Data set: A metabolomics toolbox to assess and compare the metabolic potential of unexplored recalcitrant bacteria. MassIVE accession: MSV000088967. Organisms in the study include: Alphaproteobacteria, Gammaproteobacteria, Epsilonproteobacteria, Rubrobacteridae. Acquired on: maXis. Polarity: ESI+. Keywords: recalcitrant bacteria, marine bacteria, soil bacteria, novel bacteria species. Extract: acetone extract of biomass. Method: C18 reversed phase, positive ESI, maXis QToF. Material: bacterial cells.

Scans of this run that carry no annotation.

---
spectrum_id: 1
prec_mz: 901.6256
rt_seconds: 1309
mass: [901.624]
intensity: [100]

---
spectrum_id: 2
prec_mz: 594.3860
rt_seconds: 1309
mass: [594.386]
intensity: [100]

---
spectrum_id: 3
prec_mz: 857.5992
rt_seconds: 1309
mass: [441.299, 855.556, 857.597]
intensity: [5, 4, 100]

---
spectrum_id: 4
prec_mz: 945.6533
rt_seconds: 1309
mass: [420.215, 676.458, 945.650]
intensity: [5, 8, 100]

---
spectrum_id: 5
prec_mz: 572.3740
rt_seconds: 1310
mass: [571.048, 571.391, 571.458, 572.372]
intensity: [4, 4, 4, 100]

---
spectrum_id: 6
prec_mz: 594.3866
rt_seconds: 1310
mass: [593.380, 594.386]
intensity: [3, 100]

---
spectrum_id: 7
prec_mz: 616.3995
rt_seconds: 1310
mass: [615.479, 616.398]
intensity: [5, 100]

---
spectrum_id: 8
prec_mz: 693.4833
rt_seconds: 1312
mass: [309.279, 693.483]
intensity: [4, 100]

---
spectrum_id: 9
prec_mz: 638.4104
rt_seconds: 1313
mass: [637.401, 638.411]
intensity: [5, 100]

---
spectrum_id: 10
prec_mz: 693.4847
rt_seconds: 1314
mass: [311.296, 660.428, 660.927, 691.003, 693.485]
intensity: [2, 2, 2, 2, 100]

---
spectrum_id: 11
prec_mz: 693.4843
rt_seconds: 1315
mass: [309.280, 311.294, 693.485]
intensity: [1, 2, 100]

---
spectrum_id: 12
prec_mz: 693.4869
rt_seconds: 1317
mass: [309.281, 311.295, 693.485]
intensity: [1, 2, 100]

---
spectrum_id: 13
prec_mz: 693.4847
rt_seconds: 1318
mass: [309.280, 311.296, 693.485]
intensity: [2, 2, 100]

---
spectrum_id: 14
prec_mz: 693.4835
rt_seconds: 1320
mass: [309.280, 311.296, 693.485]
intensity: [2, 2, 100]

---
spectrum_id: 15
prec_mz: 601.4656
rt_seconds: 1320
mass: [601.392, 601.466, 601.896]
intensity: [14, 100, 11]

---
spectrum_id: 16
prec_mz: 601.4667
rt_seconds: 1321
mass: [601.393, 601.465, 601.895]
intensity: [50, 100, 41]

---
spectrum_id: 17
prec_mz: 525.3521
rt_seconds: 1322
mass: [457.364, 458.368]
intensity: [100, 26]

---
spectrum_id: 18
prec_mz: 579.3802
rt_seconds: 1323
mass: [579.381]
intensity: [100]

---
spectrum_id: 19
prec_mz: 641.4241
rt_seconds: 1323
mass: [639.407, 641.425]
intensity: [3, 100]

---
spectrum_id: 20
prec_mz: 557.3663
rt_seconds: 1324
mass: [557.367, 557.441]
intensity: [100, 4]

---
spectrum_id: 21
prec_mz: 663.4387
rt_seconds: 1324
mass: [309.283, 663.438]
intensity: [2, 100]

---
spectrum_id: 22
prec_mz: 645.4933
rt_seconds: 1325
mass: [642.930, 643.436, 645.493]
intensity: [13, 6, 100]

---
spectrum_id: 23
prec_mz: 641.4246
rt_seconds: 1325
mass: [639.410, 641.425]
intensity: [3, 100]

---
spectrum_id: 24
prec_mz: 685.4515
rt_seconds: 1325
mass: [619.408, 619.913, 685.451]
intensity: [2, 2, 100]

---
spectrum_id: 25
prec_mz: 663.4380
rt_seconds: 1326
mass: [662.431, 662.932, 663.437]
intensity: [22, 17, 100]

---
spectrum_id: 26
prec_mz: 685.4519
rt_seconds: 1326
mass: [683.437, 685.453]
intensity: [2, 100]

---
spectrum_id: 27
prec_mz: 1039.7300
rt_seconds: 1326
mass: [420.216, 702.472, 1037.715, 1039.730]
intensity: [7, 3, 11, 100]

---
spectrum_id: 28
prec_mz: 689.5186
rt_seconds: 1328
mass: [686.958, 687.458, 689.518]
intensity: [7, 5, 100]

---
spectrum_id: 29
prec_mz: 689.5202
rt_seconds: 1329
mass: [686.958, 687.461, 689.518]
intensity: [8, 4, 100]

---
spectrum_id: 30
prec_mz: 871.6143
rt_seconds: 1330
mass: [90.977, 226.952, 868.586, 869.084, 869.587, 870.087, 871.614]
intensity: [5, 7, 5, 100, 63, 32, 89]

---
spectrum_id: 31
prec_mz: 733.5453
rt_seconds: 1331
mass: [730.987, 731.481, 733.545]
intensity: [6, 3, 100]

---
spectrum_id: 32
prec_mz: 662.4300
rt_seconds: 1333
mass: [660.512, 662.431]
intensity: [4, 100]

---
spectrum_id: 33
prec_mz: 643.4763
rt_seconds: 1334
mass: [640.919, 641.423, 641.927, 643.476]
intensity: [10, 15, 9, 100]

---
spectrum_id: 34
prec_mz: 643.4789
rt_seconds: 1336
mass: [265.962, 640.919, 641.427, 641.927, 643.476]
intensity: [4, 6, 15, 12, 100]

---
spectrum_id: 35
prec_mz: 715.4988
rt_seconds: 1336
mass: [713.520, 715.498]
intensity: [18, 100]

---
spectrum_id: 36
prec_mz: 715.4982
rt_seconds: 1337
mass: [713.519, 715.499]
intensity: [37, 100]

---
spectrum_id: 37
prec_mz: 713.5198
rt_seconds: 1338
mass: [265.963, 311.295, 713.518]
intensity: [5, 5, 100]

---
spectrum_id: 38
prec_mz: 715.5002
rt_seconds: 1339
mass: [311.297, 713.519, 715.499]
intensity: [2, 28, 100]

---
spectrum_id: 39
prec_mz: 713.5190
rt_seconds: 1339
mass: [226.952, 265.964, 309.280, 311.296, 713.519]
intensity: [5, 6, 6, 8, 100]

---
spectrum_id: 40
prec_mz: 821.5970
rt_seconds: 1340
mass: [226.954, 819.595, 821.598]
intensity: [3, 4, 100]

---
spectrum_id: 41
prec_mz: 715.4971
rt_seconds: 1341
mass: [309.280, 311.296, 713.014, 713.518, 715.497]
intensity: [2, 2, 2, 8, 100]

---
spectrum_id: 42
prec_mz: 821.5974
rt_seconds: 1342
mass: [819.599, 821.597]
intensity: [2, 100]

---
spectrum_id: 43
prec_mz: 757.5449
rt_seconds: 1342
mass: [226.952, 757.545]
intensity: [5, 100]

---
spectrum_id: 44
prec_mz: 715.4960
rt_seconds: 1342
mass: [309.281, 311.296, 713.518, 715.498]
intensity: [1, 2, 3, 100]

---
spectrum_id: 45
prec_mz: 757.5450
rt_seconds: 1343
mass: [226.953, 757.544]
intensity: [5, 100]

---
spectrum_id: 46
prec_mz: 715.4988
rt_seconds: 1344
mass: [90.977, 265.962, 715.498]
intensity: [2, 2, 100]

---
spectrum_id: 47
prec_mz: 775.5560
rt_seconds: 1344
mass: [774.516, 775.555]
intensity: [2, 100]

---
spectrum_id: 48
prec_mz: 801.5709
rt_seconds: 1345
mass: [226.953, 745.648, 801.571]
intensity: [6, 5, 100]

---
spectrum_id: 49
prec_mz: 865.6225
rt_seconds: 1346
mass: [865.624]
intensity: [100]

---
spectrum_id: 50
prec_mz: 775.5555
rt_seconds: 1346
mass: [775.557]
intensity: [100]

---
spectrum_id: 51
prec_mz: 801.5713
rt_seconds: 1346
mass: [70.065, 90.978, 226.952, 745.648, 746.650, 801.572]
intensity: [2, 2, 3, 5, 3, 100]
